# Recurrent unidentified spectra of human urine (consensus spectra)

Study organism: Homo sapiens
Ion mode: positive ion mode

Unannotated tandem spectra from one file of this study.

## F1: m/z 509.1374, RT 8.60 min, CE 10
178.2260 [22], 277.0491 [24], 320.0005 [18], 321.0027 [16], 321.0384 [74], 321.1220 [13], 339.0494 [13], 468.0090 [8], 509.1370 [999]

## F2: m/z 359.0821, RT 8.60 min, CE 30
104.9922 [51], 118.9718 [90], 130.9817 [47], 142.9821 [113], 156.9976 [119], 168.9975 [136], 183.0127 [75], 183.0996 [45], 187.0082 [999], 200.9873 [54], 201.0240 [107], 213.0237 [810], 227.0031 [88], 227.0394 [53], 242.9768 [66], 257.0498 [453], 260.9872 [47], 271.0291 [238], 283.0658 [179], 301.0767 [336], 341.0712 [45], 359.0818 [170]

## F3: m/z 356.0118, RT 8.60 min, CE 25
74.0965 [18], 85.0286 [14], 163.0389 [28], 174.0077 [17], 177.0543 [35], 178.2285 [12], 180.0654 [55], 180.1022 [108], 235.0280 [123], 253.0387 [999], 254.1025 [27], 267.0541 [18], 271.0493 [460], 276.0529 [16], 289.0597 [12], 296.0513 [16], 309.9017 [25], 314.9847 [53], 332.9952 [230], 338.0906 [31], 341.0604 [33], 351.0059 [42]

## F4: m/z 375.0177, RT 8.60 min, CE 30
181.0864 [23], 182.0897 [14], 199.0867 [13], 199.0968 [21], 217.0389 [14], 235.0281 [132], 253.0388 [999], 253.9991 [12], 267.0543 [16], 271.0494 [464], 272.0095 [29], 276.0542 [14], 295.0608 [32], 314.9848 [30], 332.9958 [140], 351.0068 [23]

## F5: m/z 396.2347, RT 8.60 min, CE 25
114.0665 [999], 120.0810 [13], 166.0867 [17], 167.1071 [14], 202.0867 [11], 219.0632 [12], 220.0969 [50], 220.1329 [15], 221.0801 [18], 221.0924 [14], 231.0616 [13], 233.0118 [20], 238.0390 [34], 253.0387 [16], 254.0113 [11], 256.0493 [23], 281.1136 [11], 332.9956 [18], 350.0693 [15], 352.0856 [14], 370.0974 [11], 378.0641 [12]

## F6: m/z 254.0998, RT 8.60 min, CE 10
127.0388 [5], 154.0861 [13], 170.0422 [8], 172.0967 [13], 194.9959 [8], 212.9359 [18], 213.9908 [10], 230.9365 [17], 230.9951 [7], 231.8989 [9], 236.0230 [16], 236.0907 [6], 254.1000 [999]

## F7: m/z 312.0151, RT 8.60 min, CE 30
82.0522 [13], 85.0281 [17], 109.0633 [14], 137.0582 [18], 155.0687 [23], 165.0769 [10], 180.0877 [55], 192.9107 [12], 193.0718 [89], 194.0796 [999], 195.0834 [58], 220.9054 [12], 248.9001 [11], 251.0226 [19], 253.0022 [14], 265.0744 [16], 267.0175 [17]

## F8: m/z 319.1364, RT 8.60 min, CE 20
261.1311 [19], 319.1366 [999]

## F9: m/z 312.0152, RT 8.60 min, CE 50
55.0410 [580], 56.9641 [151], 67.0535 [43], 82.0519 [509], 84.0800 [38], 84.9590 [118], 85.0277 [75], 91.0534 [34], 94.0393 [38], 105.0328 [39], 108.0549 [30], 109.0628 [803], 137.0578 [170], 155.0684 [127], 165.0766 [192], 179.0021 [45], 180.0875 [162], 192.9103 [60], 193.0716 [999], 194.0796 [602], 253.0018 [48], 267.0174 [59]

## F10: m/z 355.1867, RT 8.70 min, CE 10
66.0694 [13], 115.0749 [8], 176.0622 [13], 178.2272 [15], 179.0703 [15], 275.0480 [30], 293.0593 [15], 295.1309 [13], 308.9008 [20], 313.9067 [14], 327.2020 [19], 331.9164 [73], 332.9166 [25], 332.9953 [53], 355.1874 [999]

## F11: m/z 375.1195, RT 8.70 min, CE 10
60.0173 [6], 71.0733 [10], 76.9221 [12], 118.1466 [12], 165.0548 [56], 165.1075 [12], 181.0616 [8], 181.0871 [11], 199.0863 [98], 199.0965 [69], 199.1317 [11], 221.1039 [8], 295.0601 [17], 308.0182 [11], 314.9809 [15], 329.0135 [23], 332.9932 [23], 338.9943 [12], 347.0243 [62], 350.3568 [8], 375.1187 [999]

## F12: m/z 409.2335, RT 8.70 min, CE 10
68.9997 [9], 105.1269 [9], 116.0851 [9], 164.0620 [5], 169.1334 [36], 183.1261 [5], 200.1782 [9], 233.0785 [100], 320.2154 [9], 368.9911 [9], 372.1279 [9], 380.6559 [9], 385.9212 [9], 391.2208 [37], 409.2332 [999]

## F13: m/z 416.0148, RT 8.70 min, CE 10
57.0311 [16], 115.8502 [21], 121.8385 [24], 154.9680 [18], 229.1539 [45], 230.9572 [21], 251.9664 [26], 292.7752 [21], 300.0024 [40], 318.0149 [26], 330.0133 [25], 336.0042 [63], 354.0142 [71], 372.1054 [42], 398.0032 [29], 416.0150 [999]

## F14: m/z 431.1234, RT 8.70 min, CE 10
50.9147 [13], 90.0183 [19], 112.0674 [9], 124.8778 [17], 185.8478 [18], 233.7933 [17], 257.1287 [12], 260.9919 [27], 320.9203 [19], 385.1175 [39], 403.1273 [53], 408.3887 [17], 431.1229 [999]

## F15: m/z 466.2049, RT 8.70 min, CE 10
90.9801 [34], 94.9360 [35], 99.1107 [30], 121.0286 [40], 129.9585 [36], 137.0918 [25], 148.0640 [38], 171.9241 [34], 178.2248 [54], 260.9687 [29], 263.7356 [34], 264.9863 [34], 282.2715 [28], 287.9802 [34], 290.1025 [37], 363.1667 [200], 381.1776 [263], 384.0268 [34], 426.2336 [36], 466.2056 [999]

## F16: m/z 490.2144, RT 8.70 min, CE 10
65.0897 [45], 99.8819 [43], 171.0694 [38], 178.2249 [70], 223.7824 [32], 274.7893 [41], 297.1550 [999], 340.0095 [38], 369.9912 [40], 418.3471 [39], 490.2141 [927]

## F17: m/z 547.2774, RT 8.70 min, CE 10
72.0032 [19], 180.2198 [35], 212.1912 [20], 215.7820 [41], 262.7107 [38], 308.2047 [29], 312.7360 [33], 348.3765 [37], 434.2178 [999], 467.7393 [33], 467.7819 [34]

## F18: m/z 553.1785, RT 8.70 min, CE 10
65.9134 [17], 78.8995 [30], 173.9922 [29], 194.8988 [30], 195.0878 [999], 232.0467 [27], 265.1160 [30], 332.9959 [29], 354.7738 [31], 402.4699 [29], 416.0323 [15], 480.3380 [27]

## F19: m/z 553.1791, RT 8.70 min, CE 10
176.8434 [27], 195.0641 [22], 195.0878 [999], 217.7626 [37], 219.8701 [31], 306.9298 [37], 316.8330 [40], 385.4242 [37], 427.0362 [42], 464.7139 [42]

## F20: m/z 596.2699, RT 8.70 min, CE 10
70.9966 [13], 76.9682 [18], 83.9575 [13], 116.0588 [24], 125.0209 [28], 211.8696 [25], 214.1657 [22], 326.8507 [25], 503.1011 [23], 504.7035 [25], 596.2697 [999]

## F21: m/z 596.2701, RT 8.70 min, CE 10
58.8879 [21], 82.0507 [16], 120.8498 [21], 168.1642 [19], 178.2269 [56], 191.0925 [21], 309.9423 [19], 350.7691 [21], 368.0379 [20], 406.7058 [19], 416.1042 [23], 461.3822 [19], 480.2007 [18], 498.1996 [21], 543.3472 [18], 596.2699 [999]

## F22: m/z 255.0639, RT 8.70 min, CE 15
142.9878 [21], 156.9907 [256], 157.9986 [68], 159.0063 [40], 160.9982 [21], 168.0319 [15], 170.0108 [21], 175.0012 [86], 176.0091 [16], 185.0219 [20], 188.0216 [54], 199.0377 [61], 210.0421 [13], 212.0579 [34], 213.9662 [13], 214.0368 [44], 227.0331 [17], 227.0689 [999], 228.0528 [18], 232.0718 [41], 237.0910 [48], 255.0640 [898]

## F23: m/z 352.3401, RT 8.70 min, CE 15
75.0263 [62], 86.0967 [32], 91.0576 [38], 93.0369 [97], 114.0665 [32], 136.0622 [83], 141.0912 [31], 145.1045 [36], 176.0709 [34], 177.0551 [152], 177.0653 [74], 178.2242 [27], 239.0193 [28], 260.0691 [25], 311.0323 [118], 311.0918 [29], 311.3138 [57], 329.1029 [116], 329.3241 [999], 335.1434 [41], 347.1140 [29], 352.3402 [701]

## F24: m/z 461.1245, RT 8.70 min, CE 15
81.0715 [8], 85.1012 [9], 124.1390 [10], 225.1120 [16], 235.0491 [18], 282.2378 [9], 285.0738 [14], 285.1551 [8], 299.1061 [8], 301.0525 [10], 319.0609 [141], 342.0776 [10], 374.7141 [9], 374.7401 [9], 405.6569 [9], 461.1241 [999]

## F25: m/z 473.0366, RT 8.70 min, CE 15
94.8623 [36], 102.9490 [36], 204.9910 [36], 226.9705 [37], 244.9799 [63], 255.3123 [35], 262.0056 [59], 262.9906 [72], 290.9910 [231], 295.0251 [42], 296.0229 [184], 297.0186 [35], 335.0267 [822], 352.0537 [51], 353.0371 [999], 371.0479 [231], 414.9837 [75], 432.0092 [84], 432.9934 [180], 450.0205 [351], 451.0035 [37], 468.0308 [130]

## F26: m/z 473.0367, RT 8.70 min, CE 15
116.0476 [26], 202.9769 [40], 262.9898 [41], 270.1129 [47], 290.9921 [143], 295.0244 [75], 296.0222 [262], 297.0791 [49], 335.0266 [999], 353.0372 [811], 361.2681 [42], 371.0475 [141], 414.9845 [74], 432.0113 [77], 432.9936 [125], 450.0201 [427], 452.4937 [45], 454.9731 [49], 468.0311 [55]

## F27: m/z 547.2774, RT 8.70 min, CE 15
111.1088 [11], 122.0298 [13], 165.1912 [10], 178.2278 [18], 180.0896 [11], 215.1250 [11], 256.1551 [12], 273.8391 [10], 289.8721 [10], 292.8969 [11], 318.8960 [11], 380.3892 [11], 402.3350 [10], 434.2179 [999], 455.9034 [15], 460.1919 [11], 464.3799 [12], 477.5117 [11]

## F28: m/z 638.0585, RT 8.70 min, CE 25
105.0336 [33], 162.0550 [13], 178.2286 [19], 202.0477 [30], 224.0300 [28], 379.0615 [91], 396.4853 [13], 397.0711 [31], 403.0773 [13], 433.0203 [165], 443.0284 [26], 451.0305 [243], 459.0069 [259], 460.0022 [16], 467.4990 [13], 468.5090 [15], 469.0405 [13], 476.0193 [14], 477.0102 [999], 478.0135 [19], 495.0201 [189], 638.0593 [50]

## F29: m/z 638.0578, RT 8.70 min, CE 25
105.0336 [83], 202.0475 [62], 224.0299 [47], 380.0635 [67], 394.0360 [40], 416.0161 [60], 433.0196 [39], 434.0233 [139], 438.0259 [67], 451.0305 [73], 452.0334 [157], 459.0060 [64], 460.0064 [700], 460.4801 [69], 460.9888 [54], 468.9857 [37], 469.4821 [62], 476.0206 [32], 477.0102 [216], 478.0147 [999], 495.0226 [33], 496.0228 [140]

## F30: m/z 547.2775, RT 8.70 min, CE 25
119.1009 [14], 215.2513 [14], 224.0977 [13], 258.1852 [35], 294.2094 [13], 295.7827 [14], 301.3706 [14], 384.9514 [14], 434.2182 [999], 438.0208 [12], 514.5633 [14], 529.1271 [14]

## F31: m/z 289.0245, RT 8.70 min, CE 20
107.0486 [556], 113.9631 [168], 130.0489 [27], 131.9733 [37], 161.9988 [38], 162.9826 [488], 164.0143 [194], 166.9776 [76], 170.9725 [35], 180.9932 [376], 194.9724 [721], 196.9517 [235], 204.0091 [999], 205.9882 [90], 210.9672 [29], 212.9827 [396], 214.9618 [148], 222.0194 [673], 223.9987 [545], 224.9828 [93], 247.9983 [301], 266.0088 [923]

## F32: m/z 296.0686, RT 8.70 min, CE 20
58.0653 [19], 135.9527 [16], 153.9636 [20], 156.9912 [89], 175.0014 [40], 181.9985 [19], 185.0222 [15], 188.0217 [15], 199.0381 [23], 206.0307 [32], 208.0142 [100], 208.8644 [15], 227.0695 [537], 237.0916 [15], 244.8873 [16], 250.0235 [21], 252.0408 [220], 255.0643 [999], 255.1029 [17], 273.0753 [104], 294.0524 [28], 296.0672 [716]

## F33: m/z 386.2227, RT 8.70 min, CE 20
58.0415 [51], 175.0791 [988], 182.0117 [76], 192.1056 [999], 206.2571 [55], 209.1289 [55], 210.1127 [72], 210.1324 [137], 217.0391 [390], 225.0174 [407], 229.1305 [53], 235.0496 [92], 244.9806 [60], 266.0419 [52], 284.0502 [58], 292.0472 [53], 304.9771 [73], 305.0127 [59], 308.2383 [56], 308.6688 [53], 322.9859 [105], 355.7536 [53]

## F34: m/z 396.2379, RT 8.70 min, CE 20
69.0910 [20], 70.1045 [20], 95.0917 [19], 114.0664 [999], 131.9158 [22], 134.8488 [22], 167.1066 [66], 178.2147 [43], 185.1173 [44], 220.0587 [89], 220.0967 [234], 220.1325 [50], 220.1449 [35], 221.0794 [107], 255.1011 [25], 256.0627 [31], 290.0848 [29], 309.1818 [24], 311.0148 [55], 317.1596 [21], 361.0247 [23], 362.9856 [19]

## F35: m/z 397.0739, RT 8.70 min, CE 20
89.0577 [37], 114.0645 [46], 133.0842 [33], 163.0375 [35], 165.0897 [42], 167.1051 [43], 181.0095 [106], 185.1161 [61], 194.0785 [59], 195.0865 [55], 199.0200 [492], 220.0398 [77], 220.0954 [163], 221.0410 [999], 221.0774 [338], 222.0442 [51], 236.0218 [65], 254.0328 [108], 271.1534 [104], 327.1005 [50], 356.0088 [36], 397.0736 [281]

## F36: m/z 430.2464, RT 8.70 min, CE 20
60.9656 [18], 97.1279 [16], 100.9651 [18], 103.9655 [19], 133.8382 [10], 164.0616 [11], 175.0791 [598], 192.1057 [999], 195.7796 [19], 255.0657 [196], 258.2607 [18], 283.8138 [17], 326.0115 [21], 360.0301 [18], 382.4155 [13], 384.0056 [25], 402.0146 [104], 403.0157 [26], 420.0258 [70], 424.4344 [18]

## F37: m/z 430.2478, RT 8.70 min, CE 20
98.9845 [16], 115.0757 [14], 135.0060 [13], 175.0792 [663], 184.7779 [14], 192.1057 [999], 238.2183 [14], 255.0655 [19], 260.0532 [15], 278.0437 [19], 315.7044 [14], 322.0344 [36], 376.1609 [15], 381.1038 [13], 386.1023 [25], 389.0211 [14], 390.1952 [15], 409.0031 [14]

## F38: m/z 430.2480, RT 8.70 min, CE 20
81.0531 [15], 127.0398 [15], 159.7987 [15], 164.9336 [15], 175.0791 [562], 192.1057 [999], 237.9424 [15], 242.0427 [21], 243.7844 [14], 254.1152 [45], 255.0657 [121], 255.0866 [18], 259.0511 [17], 278.0446 [31], 294.7299 [14], 296.1262 [27], 322.0341 [53], 326.1361 [15], 403.2583 [14], 412.1378 [23], 424.9664 [15]

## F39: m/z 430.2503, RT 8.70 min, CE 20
77.9007 [27], 98.9844 [35], 132.0684 [26], 137.8787 [26], 137.9097 [27], 175.0791 [497], 192.1057 [999], 203.9979 [25], 255.0655 [74], 286.1842 [27], 316.2412 [27], 325.1514 [24], 348.4127 [25], 360.0317 [41], 384.0020 [106], 385.2055 [23], 402.0156 [287], 403.0149 [38], 420.0261 [196], 420.1185 [26], 421.0274 [27], 427.3718 [24]

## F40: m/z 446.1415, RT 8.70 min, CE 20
55.0236 [10], 64.9486 [10], 66.9186 [20], 85.9765 [15], 91.0571 [22], 141.9073 [18], 173.0025 [21], 194.0475 [11], 232.9853 [33], 234.9814 [34], 235.9855 [17], 240.9070 [13], 270.1100 [980], 294.1094 [29], 298.9713 [20], 342.1651 [20], 360.0282 [20], 422.9500 [19], 428.1309 [30], 440.9625 [21], 446.1422 [999]

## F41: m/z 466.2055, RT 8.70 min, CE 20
76.9241 [47], 159.1728 [54], 167.0470 [57], 193.8314 [51], 196.0621 [59], 222.7703 [53], 231.1089 [55], 234.1243 [773], 246.1856 [52], 260.1040 [65], 267.0176 [66], 272.0929 [71], 290.1032 [132], 290.1398 [128], 319.1505 [76], 357.8272 [56], 363.1671 [999], 381.1780 [330], 389.1021 [55], 389.2112 [55], 441.7670 [57], 466.2038 [109]

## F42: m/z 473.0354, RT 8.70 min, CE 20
114.0659 [58], 174.9802 [59], 178.2247 [145], 226.9702 [70], 231.1127 [195], 241.0836 [66], 243.1338 [125], 244.9794 [118], 259.0945 [123], 262.0058 [61], 262.9896 [224], 290.9907 [207], 295.0243 [102], 296.0218 [536], 297.0179 [74], 297.1217 [61], 297.1812 [144], 303.0849 [233], 335.0260 [909], 353.0366 [999], 371.0478 [228], 375.9764 [55]

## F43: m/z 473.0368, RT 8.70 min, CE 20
76.9477 [26], 100.0470 [33], 126.8540 [27], 157.8519 [26], 174.9808 [28], 178.2257 [232], 244.9792 [90], 262.0064 [44], 262.9901 [253], 265.2076 [27], 279.0289 [33], 281.0013 [37], 285.9722 [35], 295.0242 [67], 296.0223 [316], 297.0406 [42], 303.2643 [30], 335.0266 [991], 353.0371 [999], 371.0480 [258], 450.0195 [33], 450.1196 [28]

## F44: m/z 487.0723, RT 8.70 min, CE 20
178.2261 [14], 227.0689 [125], 253.0637 [33], 254.0670 [12], 255.0639 [999], 256.0627 [26], 271.0741 [17], 273.0745 [117], 299.0538 [201], 299.0924 [16], 317.0647 [25], 329.0167 [20], 417.9867 [11], 469.0966 [18]

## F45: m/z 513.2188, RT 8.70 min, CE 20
52.9490 [40], 92.9457 [39], 103.9352 [22], 141.9687 [22], 160.8635 [44], 198.9827 [40], 232.8754 [41], 255.0638 [48], 287.0989 [55], 337.1870 [712], 343.8385 [45], 349.9676 [40], 447.6956 [39], 513.2195 [999]

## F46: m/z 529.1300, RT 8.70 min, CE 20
136.1626 [55], 178.2266 [57], 255.1019 [78], 256.0620 [999], 265.1165 [77], 274.0730 [166], 281.0814 [152], 287.1005 [178], 299.0919 [592], 300.0523 [247], 317.1024 [125], 318.0627 [75], 341.0203 [80], 341.0475 [71], 341.0920 [126], 359.0565 [61], 408.1115 [55], 449.0759 [76], 469.0961 [791], 487.1052 [271], 488.0660 [113], 506.8407 [61]

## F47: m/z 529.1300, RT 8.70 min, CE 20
178.2247 [122], 255.0641 [69], 255.1022 [103], 256.0622 [977], 265.1172 [150], 274.0726 [128], 281.0818 [189], 287.0997 [200], 299.0921 [690], 300.0527 [165], 317.1033 [122], 318.0648 [69], 341.0200 [45], 341.0926 [69], 341.1141 [43], 359.0282 [46], 449.0770 [60], 469.0575 [48], 469.0962 [999], 487.1064 [316], 488.0677 [127], 488.1096 [40]

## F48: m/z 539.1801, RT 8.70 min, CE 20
78.0688 [26], 253.0636 [78], 254.0475 [47], 271.0741 [999], 294.0905 [43], 297.0526 [90], 312.1011 [38], 313.0856 [39], 315.0638 [27], 338.1161 [224], 339.1007 [198], 356.1271 [43], 367.1317 [267], 425.1124 [37], 434.1740 [189], 451.2002 [256], 460.1551 [32], 477.1811 [86], 478.1658 [30], 495.1904 [149], 521.1713 [59], 539.1796 [191]

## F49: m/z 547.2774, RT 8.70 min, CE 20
118.0700 [14], 120.0518 [16], 161.8205 [14], 177.0543 [16], 178.2282 [21], 240.7485 [16], 291.7101 [17], 298.2553 [15], 311.8307 [11], 342.8618 [17], 394.7820 [13], 434.2182 [999], 434.7232 [18]

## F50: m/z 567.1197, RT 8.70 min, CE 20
100.9028 [19], 128.8674 [20], 168.2024 [20], 178.0998 [17], 179.0083 [17], 224.1797 [19], 232.9859 [67], 245.9863 [19], 281.7082 [12], 311.0794 [32], 320.0350 [25], 379.0531 [92], 414.1267 [29], 424.3301 [20], 434.8006 [17], 509.5390 [19], 567.1198 [999]

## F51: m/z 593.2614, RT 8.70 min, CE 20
163.8455 [10], 182.1722 [11], 265.1158 [76], 303.2479 [10], 308.1259 [999], 351.0679 [16], 355.0703 [22], 417.1494 [10], 434.9875 [14], 475.5151 [11], 522.2212 [10], 539.6194 [11], 577.4363 [11]

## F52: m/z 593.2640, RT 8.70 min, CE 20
54.9810 [16], 66.0045 [16], 122.9317 [28], 146.8369 [23], 265.1165 [137], 285.7366 [16], 287.2707 [29], 305.1859 [17], 308.1263 [999], 351.0690 [33], 397.2262 [33], 410.1219 [28], 469.7758 [28], 501.0298 [29]

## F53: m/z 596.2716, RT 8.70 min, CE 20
105.1163 [35], 119.9458 [39], 121.0135 [42], 124.9495 [25], 172.1402 [24], 217.2236 [28], 258.1854 [261], 297.7337 [37], 444.1699 [41], 488.5227 [44], 585.2966 [40], 596.2714 [999]

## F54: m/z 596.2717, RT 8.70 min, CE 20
90.9331 [50], 106.1437 [52], 138.8526 [29], 170.0383 [51], 178.2257 [151], 181.9433 [51], 235.8904 [51], 253.8679 [59], 258.1859 [359], 276.2840 [50], 292.9585 [50], 299.0929 [49], 456.8161 [44], 571.7858 [51], 596.2714 [999]

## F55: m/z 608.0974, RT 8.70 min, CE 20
192.1050 [20], 243.0524 [26], 244.0502 [130], 255.0660 [17], 256.0683 [29], 286.0610 [81], 298.0617 [39], 304.0714 [24], 318.0512 [19], 330.0517 [20], 356.0674 [20], 360.0625 [15], 372.0612 [15], 384.0606 [19], 399.0730 [24], 400.0772 [15], 401.0750 [63], 402.0724 [847], 419.0847 [71], 420.0827 [999], 432.0652 [33], 432.1011 [46]

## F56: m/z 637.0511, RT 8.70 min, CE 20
114.0667 [44], 120.9773 [44], 135.9657 [45], 174.0218 [47], 178.2219 [264], 232.9858 [143], 335.0264 [526], 352.0532 [74], 353.0372 [471], 358.9309 [73], 371.0477 [91], 376.7098 [55], 376.9403 [48], 407.4794 [44], 414.9828 [75], 432.0106 [283], 432.9943 [212], 450.0205 [999], 451.0045 [60], 468.0318 [363], 506.0976 [45], 526.5306 [48]

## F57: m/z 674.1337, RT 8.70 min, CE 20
70.0731 [25], 75.0257 [23], 126.0925 [24], 143.1181 [36], 157.9998 [23], 178.2262 [43], 207.8134 [25], 232.9863 [28], 255.8615 [25], 281.0809 [55], 299.0920 [195], 350.6956 [26], 364.4250 [23], 377.1351 [25], 391.7462 [24], 397.0569 [29], 432.9432 [23], 469.0954 [999], 487.1058 [398], 602.0231 [28], 617.6245 [30], 617.9590 [33]

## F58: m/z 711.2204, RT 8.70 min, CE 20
171.0384 [32], 173.8147 [31], 232.9861 [42], 287.0986 [37], 289.1893 [32], 299.0921 [49], 310.1545 [31], 322.1452 [130], 323.7563 [33], 386.0899 [34], 406.8114 [34], 418.2032 [39], 435.2298 [143], 443.0595 [122], 469.0967 [190], 479.2165 [148], 487.1085 [61], 523.2088 [999], 541.0280 [102], 559.0350 [62], 600.8573 [37], 625.3508 [36]

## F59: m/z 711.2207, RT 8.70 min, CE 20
95.0488 [18], 165.1522 [17], 261.1322 [18], 299.0915 [93], 300.9351 [21], 322.1443 [146], 351.1571 [17], 409.1415 [25], 418.2021 [45], 433.1946 [17], 435.2284 [120], 443.0583 [36], 469.0963 [138], 476.4788 [17], 479.2178 [171], 487.1066 [33], 504.3271 [17], 523.2086 [999], 541.0240 [54], 559.0374 [30], 628.1017 [19], 652.8789 [17]

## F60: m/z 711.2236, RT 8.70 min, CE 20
58.9446 [22], 60.9450 [22], 111.9815 [23], 117.1470 [20], 137.8525 [22], 218.8292 [22], 299.0917 [75], 322.1454 [141], 333.2240 [22], 342.1154 [22], 353.0492 [23], 360.1087 [23], 418.2038 [50], 435.2288 [129], 443.0581 [61], 469.0958 [139], 479.2192 [156], 487.1068 [54], 523.2088 [999], 539.4470 [19], 541.0302 [39], 584.2801 [26]
